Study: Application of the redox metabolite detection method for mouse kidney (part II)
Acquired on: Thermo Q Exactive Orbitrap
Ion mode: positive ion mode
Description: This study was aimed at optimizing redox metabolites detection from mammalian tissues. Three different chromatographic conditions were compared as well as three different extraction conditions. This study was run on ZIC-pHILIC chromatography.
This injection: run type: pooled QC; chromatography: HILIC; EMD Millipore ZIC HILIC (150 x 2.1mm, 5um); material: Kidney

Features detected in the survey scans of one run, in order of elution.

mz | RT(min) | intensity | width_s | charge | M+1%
218.113 | 6.52 | 3.2e5 | 18 | - | -
284.197 | 6.52 | 3.2e5 | 111 | - | -
201.087 | 6.52 | 2.0e5 | 19 | - | -
289.176 | 6.52 | 1.3e5 | 18 | - | -
466.203 | 6.52 | 1.2e5 | 19 | - | -
171.100 | 6.52 | 1.1e5 | 39 | - | -
126.055 | 6.52 | 1.1e5 | 55 | - | -
327.253 | 6.52 | 7.7e4 | 31 | - | -
267.155 | 6.54 | 6.6e5 | 22 | 1 | 12
260.053 | 6.54 | 6.4e5 | 31 | - | -
232.094 | 6.54 | 6.3e5 | 15 | - | -
112.051 | 6.54 | 5.6e5 | 18 | - | -
508.276 | 6.54 | 4.6e5 | 19 | 1 | 27
266.075 | 6.54 | 3.9e5 | 24 | - | -
159.076 | 6.54 | 3.8e5 | 22 | - | -
249.102 | 6.54 | 2.5e5 | 52 | - | -
492.405 | 6.54 | 2.3e5 | 56 | - | -
199.064 | 6.54 | 2.2e5 | 19 | - | -
838.165 | 6.54 | 1.7e5 | 19 | - | -
240.096 | 6.54 | 1.7e5 | 22 | - | -
465.169 | 6.54 | 1.6e5 | 18 | - | -
198.087 | 6.54 | 1.4e5 | 16 | - | -
445.010 | 6.54 | 1.4e5 | 16 | - | -
282.049 | 6.54 | 1.2e5 | 25 | - | -
269.113 | 6.54 | 1.1e5 | 27 | - | -
417.029 | 6.54 | 1.0e5 | 7 | - | -
265.014 | 6.54 | 1.0e5 | 15 | - | -
275.124 | 6.54 | 9.4e4 | 10 | - | -
343.161 | 6.54 | 9.2e4 | 13 | - | -
904.829 | 6.54 | 8.7e4 | 16 | - | -
184.108 | 6.54 | 7.9e4 | 18 | - | -
487.179 | 6.54 | 7.3e4 | 7 | - | -
234.185 | 6.54 | 6.5e4 | 45 | - | -
186.076 | 6.57 | 7.1e5 | 27 | 1 | 9
275.160 | 6.57 | 2.8e5 | 18 | - | -
186.113 | 6.57 | 1.5e5 | 24 | - | -
224.992 | 6.57 | 1.3e5 | 13 | - | -
111.055 | 6.57 | 9.8e4 | 18 | - | -
246.974 | 6.57 | 8.9e4 | 12 | - | -
228.134 | 6.57 | 8.0e4 | 24 | - | -
342.213 | 6.57 | 6.9e4 | 21 | - | -
251.047 | 6.57 | 6.4e4 | 13 | - | -
423.028 | 6.59 | 1.3e5 | 13 | - | -
73.065 | 6.59 | 7.5e4 | 42 | - | -
177.091 | 6.59 | 6.5e4 | 10 | - | -
141.066 | 6.62 | 2.1e5 | 24 | - | -
245.161 | 6.62 | 1.5e5 | 19 | - | -
195.061 | 6.62 | 1.3e5 | 42 | - | -
213.084 | 6.62 | 1.1e5 | 22 | - | -
127.112 | 6.62 | 7.9e4 | 6 | - | -
447.116 | 6.62 | 6.9e4 | 10 | - | -
318.166 | 6.64 | 3.2e5 | 19 | - | -
481.153 | 6.64 | 1.1e5 | 16 | - | -
196.980 | 6.64 | 1.1e5 | 19 | - | -
340.148 | 6.64 | 8.6e4 | 13 | - | -
294.264 | 6.64 | 7.1e4 | 19 | - | -
173.154 | 6.64 | 7.0e4 | 7 | - | -
160.024 | 6.64 | 6.8e4 | 12 | - | -
127.075 | 6.64 | 6.4e4 | 6 | - | -
191.103 | 6.67 | 6.3e5 | 24 | - | -
174.998 | 6.67 | 4.2e5 | 22 | - | -
332.279 | 6.67 | 6.7e4 | 34 | - | -
295.129 | 6.69 | 6.7e5 | 24 | 1 | 17
229.154 | 6.69 | 3.5e5 | 21 | - | -
322.187 | 6.69 | 2.2e5 | 22 | - | -
404.153 | 6.69 | 1.7e5 | 16 | - | -
419.069 | 6.69 | 1.3e5 | 19 | - | -
297.144 | 6.69 | 8.6e4 | 19 | - | -
190.972 | 6.69 | 7.9e4 | 16 | - | -
193.002 | 6.69 | 7.2e4 | 12 | - | -
170.165 | 6.69 | 7.2e4 | 18 | - | -
337.143 | 6.69 | 7.2e4 | 13 | - | -
352.124 | 6.69 | 6.7e4 | 12 | - | -
385.256 | 6.69 | 6.4e4 | 9 | - | -
187.108 | 6.72 | 2.8e5 | 22 | - | -
451.007 | 6.72 | 2.0e5 | 19 | - | -
283.032 | 6.72 | 7.2e4 | 13 | - | -
121.966 | 6.72 | 7.1e4 | 43 | - | -
425.214 | 6.72 | 7.1e4 | 16 | - | -
382.171 | 6.72 | 7.1e4 | 15 | - | -
241.999 | 6.74 | 4.7e5 | 98 | - | -
197.005 | 6.74 | 2.7e5 | 18 | - | -
246.095 | 6.74 | 2.3e5 | 22 | - | -
256.129 | 6.74 | 1.6e5 | 21 | - | -
308.124 | 6.74 | 1.2e5 | 16 | - | -
217.068 | 6.74 | 1.0e5 | 24 | - | -
319.186 | 6.74 | 8.9e4 | 15 | - | -
360.201 | 6.74 | 8.5e4 | 15 | - | -
236.149 | 6.74 | 6.9e4 | 16 | - | -
262.069 | 6.74 | 6.7e4 | 10 | - | -
150.027 | 6.74 | 6.6e4 | 25 | - | -
175.023 | 6.76 | 5.3e5 | 19 | - | -
267.058 | 6.76 | 3.6e5 | 19 | - | -
224.113 | 6.76 | 3.6e5 | 46 | - | -
190.013 | 6.76 | 2.6e5 | 18 | - | -
185.165 | 6.76 | 1.6e5 | 45 | - | -
283.126 | 6.76 | 1.5e5 | 19 | - | -
274.128 | 6.76 | 1.2e5 | 16 | - | -
261.121 | 6.76 | 1.1e5 | 40 | - | -
389.032 | 6.76 | 1.0e5 | 13 | - | -
317.111 | 6.76 | 6.7e4 | 13 | - | -
301.150 | 6.79 | 6.5e5 | 22 | - | -
234.077 | 6.79 | 3.5e5 | 52 | - | -
262.148 | 6.79 | 2.0e5 | 18 | - | -
182.048 | 6.79 | 1.7e5 | 16 | - | -
214.180 | 6.79 | 1.5e5 | 95 | - | -
432.238 | 6.79 | 1.4e5 | 96 | - | -
198.099 | 6.79 | 1.4e5 | 22 | - | -
220.118 | 6.79 | 1.3e5 | 22 | - | -
245.077 | 6.79 | 1.2e5 | 22 | - | -
407.999 | 6.79 | 1.2e5 | 36 | - | -
282.083 | 6.79 | 1.2e5 | 16 | - | -
303.082 | 6.79 | 1.2e5 | 18 | - | -
367.144 | 6.79 | 1.2e5 | 13 | - | -
216.030 | 6.79 | 1.0e5 | 21 | - | -
146.027 | 6.79 | 8.5e4 | 25 | - | -
165.091 | 6.79 | 7.8e4 | 25 | - | -
319.223 | 6.79 | 6.5e4 | 13 | - | -
247.227 | 6.79 | 6.4e4 | 12 | - | -
153.041 | 6.81 | 6.0e5 | 19 | - | -
204.134 | 6.81 | 5.7e5 | 19 | - | -
187.058 | 6.81 | 2.1e5 | 21 | - | -
631.123 | 6.81 | 1.8e5 | 10 | - | -
190.997 | 6.81 | 1.3e5 | 16 | - | -
358.186 | 6.81 | 8.6e4 | 13 | - | -
115.095 | 6.81 | 7.2e4 | 27 | - | -
351.008 | 6.84 | 1.6e5 | 12 | - | -
218.986 | 6.84 | 7.8e4 | 15 | - | -
294.206 | 6.84 | 6.6e4 | 15 | - | -
224.103 | 6.84 | 6.6e4 | 22 | - | -
282.119 | 6.86 | 8.6e5 | 22 | - | -
188.128 | 6.86 | 5.9e5 | 21 | - | -
412.983 | 6.86 | 1.0e5 | 15 | - | -
518.433 | 6.86 | 9.7e4 | 62 | - | -
217.082 | 6.86 | 9.4e4 | 24 | - | -
305.268 | 6.86 | 7.4e4 | 39 | - | -
214.948 | 6.89 | 1.1e5 | 13 | - | -
196.044 | 6.89 | 9.1e4 | 19 | - | -
185.154 | 6.89 | 6.4e4 | 12 | - | -
176.992 | 6.91 | 5.6e5 | 19 | - | -
198.974 | 6.91 | 4.7e5 | 18 | - | -
197.053 | 6.91 | 1.6e5 | 16 | - | -
292.175 | 6.91 | 1.0e5 | 34 | - | -
243.170 | 6.91 | 9.3e4 | 12 | - | -
684.203 | 6.91 | 8.3e4 | 22 | - | -
189.123 | 6.91 | 6.6e4 | 24 | - | -
160.097 | 6.94 | 6.0e5 | 19 | - | -
304.102 | 6.94 | 2.2e5 | 21 | - | -
167.107 | 6.94 | 1.1e5 | 76 | - | -
274.085 | 6.94 | 1.1e5 | 15 | - | -
170.153 | 6.94 | 9.2e4 | 7 | - | -
533.387 | 6.94 | 6.9e4 | 13 | - | -
546.464 | 6.94 | 6.7e4 | 10 | - | -
273.048 | 6.96 | 6.4e5 | 21 | 1 | 11
170.084 | 6.96 | 4.5e5 | 13 | - | -
244.111 | 6.96 | 2.2e5 | 18 | - | -
200.068 | 6.96 | 1.7e5 | 16 | - | -
208.049 | 6.96 | 1.4e5 | 12 | - | -
98.984 | 6.96 | 1.4e5 | 95 | - | -
318.154 | 6.96 | 1.0e5 | 15 | - | -
404.236 | 6.96 | 9.3e4 | 48 | - | -
200.122 | 6.96 | 8.4e4 | 28 | - | -
357.283 | 6.96 | 7.4e4 | 21 | - | -
192.074 | 6.99 | 8.1e5 | 18 | - | -
175.071 | 6.99 | 6.0e5 | 16 | - | -
172.037 | 6.99 | 5.4e5 | 16 | - | -
280.150 | 6.99 | 3.4e5 | 21 | - | -
392.288 | 6.99 | 3.0e5 | 155 | - | -
617.180 | 6.99 | 3.0e5 | 79 | - | -
217.118 | 6.99 | 2.7e5 | 31 | - | -
158.045 | 6.99 | 2.6e5 | 18 | - | -
302.160 | 6.99 | 2.4e5 | 19 | - | -
173.055 | 6.99 | 1.9e5 | 27 | - | -
235.092 | 6.99 | 1.7e5 | 16 | - | -
272.089 | 6.99 | 1.5e5 | 12 | - | -
199.069 | 6.99 | 1.3e5 | 16 | - | -
178.123 | 6.99 | 1.3e5 | 89 | - | -
118.083 | 6.99 | 1.3e5 | 7 | - | -
456.163 | 6.99 | 1.2e5 | 16 | - | -
192.168 | 6.99 | 1.2e5 | 88 | - | -
103.050 | 6.99 | 1.2e5 | 16 | - | -
512.416 | 6.99 | 1.1e5 | 42 | - | -
156.138 | 6.99 | 1.1e5 | 61 | - | -
327.253 | 6.99 | 9.4e4 | 47 | - | -
167.076 | 6.99 | 8.2e4 | 12 | - | -
424.201 | 6.99 | 8.0e4 | 12 | - | -
222.145 | 6.99 | 7.0e4 | 6 | - | -
153.127 | 6.99 | 6.8e4 | 9 | - | -
481.058 | 7.01 | 5.6e5 | 18 | 1 | 20
194.085 | 7.01 | 2.7e5 | 92 | - | -
214.091 | 7.01 | 1.8e5 | 61 | - | -
126.103 | 7.01 | 1.6e5 | 19 | - | -
168.066 | 7.01 | 1.6e5 | 48 | - | -
250.038 | 7.01 | 1.6e5 | 16 | - | -
526.432 | 7.01 | 1.3e5 | 62 | - | -
109.076 | 7.01 | 1.3e5 | 21 | - | -
364.136 | 7.01 | 1.2e5 | 94 | - | -
287.160 | 7.01 | 1.1e5 | 10 | - | -
129.102 | 7.01 | 1.1e5 | 19 | - | -
400.254 | 7.01 | 1.0e5 | 34 | - | -
256.175 | 7.01 | 9.2e4 | 52 | - | -
197.154 | 7.01 | 9.0e4 | 12 | - | -
185.117 | 7.01 | 7.0e4 | 19 | - | -
261.242 | 7.04 | 1.9e5 | 99 | - | -
96.068 | 7.04 | 1.9e5 | 19 | - | -
160.133 | 7.04 | 1.3e5 | 31 | - | -
234.134 | 7.04 | 1.1e5 | 33 | - | -
153.091 | 7.04 | 1.0e5 | 79 | - | -
256.048 | 7.04 | 9.9e4 | 30 | - | -
252.159 | 7.04 | 9.1e4 | 74 | - | -
358.200 | 7.04 | 9.1e4 | 52 | - | -
376.060 | 7.04 | 8.7e4 | 58 | - | -
188.054 | 7.04 | 7.4e4 | 34 | - | -
395.097 | 7.06 | 6.0e5 | 13 | 1 | 18
403.233 | 7.06 | 3.3e5 | 105 | - | -
489.398 | 7.06 | 2.9e5 | 158 | - | -
216.123 | 7.06 | 2.4e5 | 40 | - | -
438.379 | 7.06 | 1.7e5 | 92 | - | -
230.139 | 7.06 | 1.5e5 | 31 | - | -
198.124 | 7.06 | 1.2e5 | 18 | - | -
807.573 | 7.06 | 1.1e5 | 74 | - | -
422.338 | 7.06 | 1.1e5 | 53 | - | -
277.180 | 7.06 | 9.4e4 | 48 | - | -
614.181 | 7.06 | 8.7e4 | 15 | - | -
350.977 | 7.09 | 8.2e5 | 19 | 1 | 14
616.177 | 7.09 | 7.0e5 | 94 | - | -
170.085 | 7.09 | 6.3e5 | 19 | - | -
267.038 | 7.09 | 4.8e5 | 21 | - | -
332.170 | 7.09 | 3.1e5 | 15 | - | -
195.102 | 7.09 | 2.1e5 | 99 | - | -
269.034 | 7.09 | 1.8e5 | 19 | - | -
588.447 | 7.09 | 1.8e5 | 27 | - | -
170.033 | 7.09 | 1.8e5 | 18 | - | -
170.153 | 7.09 | 1.4e5 | 13 | - | -
81.045 | 7.09 | 1.3e5 | 18 | - | -
616.478 | 7.09 | 1.1e5 | 19 | - | -
352.171 | 7.09 | 1.1e5 | 13 | - | -
144.927 | 7.09 | 9.7e4 | 76 | - | -
162.050 | 7.09 | 8.7e4 | 12 | - | -
142.123 | 7.09 | 7.5e4 | 18 | - | -
176.092 | 7.11 | 6.0e5 | 16 | - | -
492.996 | 7.11 | 4.1e5 | 24 | 1 | 24
566.112 | 7.11 | 3.1e5 | 16 | - | -
125.071 | 7.11 | 2.3e5 | 68 | - | -
473.009 | 7.11 | 1.8e5 | 24 | - | -
306.300 | 7.11 | 1.4e5 | 96 | - | -
77.091 | 7.11 | 1.3e5 | 15 | - | -
403.306 | 7.11 | 1.3e5 | 55 | - | -
514.978 | 7.11 | 1.1e5 | 9 | - | -
303.155 | 7.11 | 9.6e4 | 10 | - | -
270.217 | 7.11 | 7.2e4 | 48 | - | -
322.055 | 7.14 | 8.2e5 | 24 | - | -
494.090 | 7.14 | 7.0e5 | 19 | - | -
288.203 | 7.14 | 4.4e5 | 30 | - | -
506.054 | 7.14 | 1.9e5 | 19 | - | -
250.086 | 7.14 | 1.7e5 | 104 | - | -
252.997 | 7.14 | 1.7e5 | 102 | - | -
321.122 | 7.14 | 1.5e5 | 19 | - | -
222.043 | 7.14 | 1.3e5 | 22 | - | -
276.144 | 7.14 | 1.2e5 | 12 | - | -
275.087 | 7.14 | 1.1e5 | 16 | - | -
309.129 | 7.14 | 1.1e5 | 13 | - | -
170.105 | 7.14 | 1.1e5 | 7 | - | -
308.134 | 7.14 | 1.1e5 | 13 | - | -
368.191 | 7.14 | 1.0e5 | 10 | - | -
177.050 | 7.14 | 9.5e4 | 9 | - | -
876.799 | 7.14 | 8.9e4 | 18 | - | -
452.176 | 7.14 | 8.6e4 | 15 | - | -
203.184 | 7.14 | 7.7e4 | 43 | - | -
618.182 | 7.14 | 7.5e4 | 9 | - | -
270.145 | 7.14 | 7.4e4 | 12 | - | -
473.321 | 7.14 | 7.3e4 | 9 | - | -
266.076 | 7.16 | 4.6e5 | 16 | - | -
227.114 | 7.16 | 4.4e5 | 16 | - | -
182.190 | 7.16 | 2.4e5 | 56 | - | -
275.258 | 7.16 | 7.4e4 | 36 | - | -
263.076 | 7.19 | 3.0e5 | 22 | - | -
280.121 | 7.19 | 1.4e5 | 12 | - | -
147.047 | 7.19 | 1.3e5 | 16 | - | -
384.188 | 7.19 | 1.3e5 | 16 | - | -
317.150 | 7.19 | 9.6e4 | 10 | - | -
260.124 | 7.19 | 8.9e4 | 12 | - | -
354.285 | 7.19 | 7.2e4 | 16 | - | -
145.986 | 7.19 | 6.6e4 | 18 | - | -
217.155 | 7.21 | 4.2e5 | 19 | - | -
486.988 | 7.21 | 4.0e5 | 18 | - | -
240.109 | 7.21 | 3.7e5 | 21 | - | -
260.197 | 7.21 | 1.9e5 | 25 | - | -
147.076 | 7.21 | 1.8e5 | 21 | - | -
310.176 | 7.21 | 1.6e5 | 25 | - | -
282.050 | 7.21 | 1.4e5 | 16 | - | -
266.113 | 7.21 | 1.3e5 | 18 | - | -
307.059 | 7.21 | 1.2e5 | 12 | - | -
164.074 | 7.21 | 1.1e5 | 18 | - | -
362.211 | 7.21 | 1.1e5 | 39 | - | -
87.350 | 7.21 | 1.0e5 | 15 | - | -
508.970 | 7.21 | 1.0e5 | 22 | - | -
400.306 | 7.21 | 8.0e4 | 21 | - | -
178.986 | 7.21 | 7.4e4 | 15 | - | -
127.112 | 7.21 | 6.4e4 | 25 | - | -
439.102 | 7.23 | 8.0e5 | 19 | 1 | 28
234.043 | 7.23 | 6.9e5 | 55 | - | -
251.069 | 7.23 | 6.7e5 | 71 | 1 | 11
808.147 | 7.23 | 6.6e5 | 19 | 1 | 37
348.070 | 7.23 | 6.0e5 | 18 | - | -
207.061 | 7.23 | 3.9e5 | 49 | - | -
257.124 | 7.23 | 3.4e5 | 31 | - | -
187.108 | 7.23 | 2.7e5 | 16 | - | -
830.128 | 7.23 | 1.7e5 | 18 | - | -
495.093 | 7.23 | 1.3e5 | 22 | - | -
406.182 | 7.23 | 1.3e5 | 80 | - | -
336.105 | 7.23 | 1.2e5 | 89 | - | -
325.124 | 7.23 | 9.8e4 | 9 | - | -
192.087 | 7.23 | 6.5e4 | 13 | - | -
205.101 | 7.26 | 1.5e5 | 16 | - | -
907.117 | 7.28 | 1.5e5 | 12 | - | -
176.128 | 7.28 | 1.4e5 | 19 | - | -
314.161 | 7.28 | 1.3e5 | 27 | - | -
87.351 | 7.28 | 1.3e5 | 16 | - | -
431.250 | 7.28 | 7.3e4 | 13 | - | -
88.112 | 7.28 | 6.8e4 | 15 | - | -
457.112 | 7.31 | 3.9e5 | 16 | - | -
150.998 | 7.31 | 9.0e4 | 10 | - | -
354.202 | 7.31 | 8.7e4 | 19 | - | -
419.069 | 7.31 | 7.5e4 | 12 | - | -
185.154 | 7.31 | 6.4e4 | 9 | - | -
230.027 | 7.33 | 5.7e5 | 39 | - | -
416.146 | 7.33 | 4.4e5 | 15 | - | -
253.103 | 7.33 | 4.2e5 | 30 | - | -
246.001 | 7.33 | 2.1e5 | 39 | - | -
258.110 | 7.33 | 1.6e5 | 13 | - | -
564.096 | 7.33 | 1.4e5 | 12 | - | -
303.082 | 7.33 | 1.3e5 | 19 | - | -
443.071 | 7.33 | 1.2e5 | 13 | - | -
219.098 | 7.33 | 1.0e5 | 18 | - | -
175.126 | 7.33 | 9.8e4 | 25 | - | -
337.143 | 7.33 | 8.8e4 | 25 | - | -
611.185 | 7.33 | 8.1e4 | 12 | - | -
207.048 | 7.33 | 6.9e4 | 22 | - | -
208.045 | 7.36 | 6.3e5 | 27 | - | -
190.035 | 7.36 | 5.4e5 | 25 | - | -
225.087 | 7.36 | 2.7e5 | 21 | - | -
308.091 | 7.36 | 2.4e5 | 24 | - | -
146.118 | 7.36 | 1.3e5 | 13 | - | -
141.091 | 7.36 | 1.2e5 | 91 | - | -
144.029 | 7.36 | 1.2e5 | 27 | - | -
684.203 | 7.36 | 1.1e5 | 39 | - | -
189.051 | 7.36 | 1.0e5 | 39 | - | -
506.348 | 7.36 | 1.0e5 | 12 | - | -
137.060 | 7.36 | 8.0e4 | 22 | - | -
471.105 | 7.36 | 7.3e4 | 31 | - | -
292.284 | 7.36 | 7.1e4 | 15 | - | -
121.065 | 7.36 | 6.6e4 | 19 | - | -
121.081 | 7.38 | 3.0e5 | 18 | - | -
206.102 | 7.38 | 1.6e5 | 18 | - | -
327.158 | 7.38 | 1.3e5 | 21 | - | -
134.064 | 7.38 | 1.0e5 | 13 | - | -
432.120 | 7.38 | 9.8e4 | 15 | - | -
731.240 | 7.38 | 9.4e4 | 16 | - | -
197.154 | 7.38 | 8.5e4 | 27 | - | -
186.160 | 7.38 | 7.5e4 | 15 | - | -
390.224 | 7.38 | 7.1e4 | 10 | - | -
206.045 | 7.41 | 6.6e5 | 19 | - | -
304.150 | 7.41 | 4.1e5 | 21 | - | -
90.091 | 7.41 | 3.3e5 | 27 | - | -
588.111 | 7.41 | 3.0e5 | 15 | - | -
337.160 | 7.41 | 1.5e5 | 18 | - | -
326.132 | 7.41 | 1.3e5 | 16 | - | -
203.139 | 7.41 | 1.2e5 | 19 | - | -
614.463 | 7.41 | 7.8e4 | 10 | - | -
219.019 | 7.41 | 6.3e4 | 9 | - | -
578.064 | 7.43 | 3.3e5 | 16 | - | -
90.055 | 7.43 | 3.0e5 | 16 | - | -
145.100 | 7.43 | 1.6e5 | 21 | - | -
75.076 | 7.43 | 1.6e5 | 19 | - | -
226.045 | 7.43 | 1.4e5 | 16 | - | -
136.105 | 7.43 | 1.3e5 | 93 | - | -
159.065 | 7.43 | 1.0e5 | 22 | - | -
307.114 | 7.43 | 8.9e4 | 16 | - | -
241.129 | 7.43 | 8.7e4 | 10 | - | -
156.102 | 7.43 | 7.5e4 | 18 | - | -
171.113 | 7.46 | 7.4e5 | 172 | - | -
155.043 | 7.46 | 6.6e5 | 18 | - | -
291.105 | 7.46 | 4.4e5 | 16 | - | -
116.066 | 7.46 | 3.9e5 | 16 | - | -
116.067 | 7.46 | 2.6e5 | 9 | - | -
147.044 | 7.46 | 2.5e5 | 21 | - | -
600.046 | 7.46 | 1.5e5 | 10 | - | -
276.126 | 7.46 | 1.4e5 | 18 | - | -
400.146 | 7.46 | 1.4e5 | 15 | - | -
231.134 | 7.46 | 1.2e5 | 28 | - | -
199.092 | 7.46 | 9.7e4 | 12 | - | -
152.071 | 7.46 | 9.6e4 | 21 | - | -
370.153 | 7.46 | 9.5e4 | 13 | - | -
388.342 | 7.46 | 8.4e4 | 12 | - | -
586.432 | 7.46 | 6.7e4 | 15 | - | -
293.135 | 7.48 | 2.7e5 | 19 | - | -
227.079 | 7.48 | 2.2e5 | 13 | - | -
178.119 | 7.48 | 2.1e5 | 18 | - | -
183.078 | 7.48 | 1.8e5 | 34 | - | -
